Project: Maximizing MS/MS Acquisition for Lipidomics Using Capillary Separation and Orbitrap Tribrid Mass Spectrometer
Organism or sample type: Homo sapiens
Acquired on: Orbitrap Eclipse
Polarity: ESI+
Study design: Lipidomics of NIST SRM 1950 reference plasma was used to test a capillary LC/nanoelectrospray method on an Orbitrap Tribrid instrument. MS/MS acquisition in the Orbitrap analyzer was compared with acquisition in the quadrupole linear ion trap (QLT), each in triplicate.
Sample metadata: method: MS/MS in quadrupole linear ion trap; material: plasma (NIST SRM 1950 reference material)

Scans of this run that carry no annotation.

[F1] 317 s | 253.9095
56.940	44.8
90.926	100.0
95.071	35.5
149.053	31.5
151.066	33.4
161.036	30.5
180.109	34.3
197.022	29.8
198.018	73.2
225.779	75.3
226.155	32.2
228.823	31.0
231.159	35.4
236.083	32.5

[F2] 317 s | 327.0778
56.979	7.2
81.086	9.3
90.946	10.0
95.117	8.2
98.993	32.9
123.103	13.8
143.152	7.0
145.122	10.7
202.014	16.4
215.996	5.8
221.098	100.0
224.966	34.9
239.006	95.2
250.040	6.0

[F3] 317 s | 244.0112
83.043	5.2
84.051	9.3
84.937	4.4
99.063	5.0
100.108	4.2
102.139	4.4
126.066	5.0
145.098	10.6
166.123	3.6
202.082	7.1
204.103	100.0
222.004	70.3
227.115	4.1

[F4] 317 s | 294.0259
56.954	4.3
73.049	22.1
81.088	9.5
84.038	5.0
90.980	32.4
102.063	11.6
123.157	15.4
143.015	8.6
144.951	3.1
158.937	7.7
202.115	11.6
216.148	9.1
225.061	100.0
227.009	17.3

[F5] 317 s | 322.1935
81.046	27.9
90.994	21.3
94.987	18.2
102.001	68.1
142.125	18.3
142.972	33.3
145.003	23.5
159.025	37.7
163.984	100.0
193.141	51.8
201.946	27.0
216.040	55.9
246.118	16.6
260.154	23.1

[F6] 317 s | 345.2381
102.052	5.8
203.983	31.3
222.051	100.0

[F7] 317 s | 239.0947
56.927	34.9
73.004	55.6
89.114	26.9
90.991	53.7
92.055	34.7
98.958	53.4
116.949	45.5
125.030	25.3
158.161	27.5
166.129	20.8
179.907	18.9
199.105	24.7
213.976	21.0
222.054	100.0

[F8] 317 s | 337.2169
58.977	43.9
84.114	23.3
87.015	62.9
102.051	100.0
123.033	42.7
142.127	39.6
143.039	55.9
161.086	24.6
193.212	44.8
215.181	46.2
231.017	76.2
268.957	48.8
286.949	29.1
290.169	29.6

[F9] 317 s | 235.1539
56.980	98.8
61.971	4.0
68.900	5.7
81.003	10.1
86.053	25.5
95.091	6.5
101.089	6.7
102.077	29.4
118.962	4.2
123.118	22.4
163.019	4.0
179.049	100.0
189.067	3.9
218.107	4.2

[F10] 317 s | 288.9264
90.911	100.0
99.032	12.0
147.990	4.2
166.100	4.7
220.914	14.7
271.012	3.8

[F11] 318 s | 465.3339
101.972	40.1
149.007	27.6
150.937	18.4
184.139	22.0
324.151	45.9
335.077	77.0
342.257	26.5
342.855	34.8
359.730	37.3
360.083	54.3
360.991	79.0
361.930	73.2
373.077	21.3
432.080	100.0

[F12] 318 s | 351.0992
57.057	8.0
90.943	15.1
101.102	20.5
123.106	6.1
164.064	6.2
199.978	5.9
202.071	12.0
210.037	5.3
218.068	6.4
227.992	100.0
230.942	6.6
243.059	7.8
246.002	5.4
282.983	6.2

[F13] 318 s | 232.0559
54.941	10.8
85.980	9.0
90.938	7.3
146.056	6.7
148.051	10.6
150.048	17.6
166.017	10.9
174.012	8.6
193.971	19.0
204.065	100.0
206.079	19.3
208.935	10.9
222.075	17.2
230.128	9.9

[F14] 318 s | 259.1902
56.942	11.7
86.040	30.7
99.016	14.6
101.062	12.1
111.047	11.0
128.977	29.7
157.016	24.5
159.001	80.0
166.948	26.6
185.024	18.3
212.978	31.6
214.998	100.0
231.048	14.6
240.998	11.7

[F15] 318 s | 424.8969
80.918	8.5
90.922	51.7
99.052	19.9
102.054	20.8
220.893	100.0
283.980	13.4
288.951	43.8
302.053	16.1
356.801	15.0
367.093	8.6
374.845	7.7
375.830	10.5
384.733	22.3
385.205	19.6

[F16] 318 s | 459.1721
123.155	41.2
148.943	35.7
149.975	20.2
167.041	29.2
216.026	100.0
222.062	19.6
225.057	41.7
226.085	41.6
239.087	29.3
239.911	20.6
246.134	90.2
299.102	24.8
300.090	40.9
360.113	34.7

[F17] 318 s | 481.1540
148.996	74.9
160.943	71.2
219.850	68.1
241.880	75.6
282.822	78.8
299.118	94.5
302.175	100.0
350.822	67.1
363.068	75.9
372.934	91.9
412.711	65.7
421.320	65.5
429.742	68.1
435.115	70.1

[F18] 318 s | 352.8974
80.926	100.0
90.924	63.9
99.118	53.2
100.104	26.2
102.097	28.4
123.023	24.1
158.822	35.4
193.115	21.1
202.108	33.4
222.944	18.2
302.908	37.5
306.983	19.8
335.147	22.1
346.075	19.8

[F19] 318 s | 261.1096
54.949	48.3
56.966	34.9
58.066	39.8
80.921	44.7
94.958	29.7
113.014	44.3
113.894	34.5
148.960	50.6
160.042	45.3
191.093	44.0
215.999	38.1
219.032	93.5
237.863	33.8
242.994	100.0

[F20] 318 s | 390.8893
56.952	10.2
71.078	15.1
148.979	100.0
167.065	7.4
332.953	3.1

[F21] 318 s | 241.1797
69.002	94.7
71.026	27.6
82.953	59.2
90.921	62.8
95.041	30.0
97.057	45.4
100.098	62.6
105.061	100.0
114.025	28.2
121.065	63.3
159.014	44.7
187.016	40.2
212.804	36.8
223.025	49.0

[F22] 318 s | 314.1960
57.020	4.1
81.019	34.9
90.999	100.0
92.060	60.3
99.083	10.4
148.945	37.8
150.017	26.5
225.198	75.6

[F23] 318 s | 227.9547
54.919	100.0
56.013	45.6
59.897	7.6
72.952	17.6
83.042	41.1
84.010	26.7
84.990	18.9
86.952	19.3
88.065	7.2
91.008	14.6
145.022	8.5
200.148	20.9
200.912	7.2
210.124	11.1

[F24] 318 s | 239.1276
56.959	26.4
58.961	13.5
73.045	40.4
85.087	15.4
89.061	46.3
91.065	79.4
95.035	20.6
104.994	33.7
123.087	8.0
133.079	18.3
149.079	8.5
165.050	8.7
197.091	10.5
221.035	100.0

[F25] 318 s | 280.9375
56.947	29.7
73.009	45.2
80.983	10.0
82.889	36.1
91.048	57.5
109.083	14.1
144.998	32.8
148.960	16.2
149.994	31.6
150.922	13.3
174.915	19.6
263.200	10.3
264.950	41.7
267.025	100.0

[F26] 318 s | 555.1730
84.086	32.9
224.110	74.8
226.968	38.3
238.919	29.1
242.060	25.1
296.908	54.2
298.163	100.0
313.217	23.3
341.323	31.0
351.147	31.0
354.888	33.1
355.952	47.6
357.144	22.3
416.906	24.1

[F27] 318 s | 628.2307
220.826	30.6
223.086	59.6
224.972	60.0
227.047	47.6
227.927	26.5
238.948	44.9
239.890	25.3
241.071	100.0
242.077	26.7
297.117	45.1
298.964	31.2
301.137	27.8
371.058	35.4
628.237	45.7

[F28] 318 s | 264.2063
81.117	5.0
101.976	7.8
123.042	6.9
143.969	8.7
144.972	3.2
201.994	4.2
204.000	42.4
206.090	3.6
219.969	3.9
222.081	100.0
246.146	4.7

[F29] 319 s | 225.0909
54.942	100.0
56.956	5.0
68.993	3.7
73.084	18.4
83.065	46.2
84.991	15.9
90.884	75.1
107.054	3.8
121.046	4.1
209.137	5.6

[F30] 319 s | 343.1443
57.022	7.9
73.087	19.2
91.062	20.0
105.039	14.2
123.113	32.0
143.025	18.5
145.014	10.7
162.979	24.5
193.126	8.1
202.004	83.7
216.107	12.8
220.105	100.0
274.865	7.1
315.086	7.0
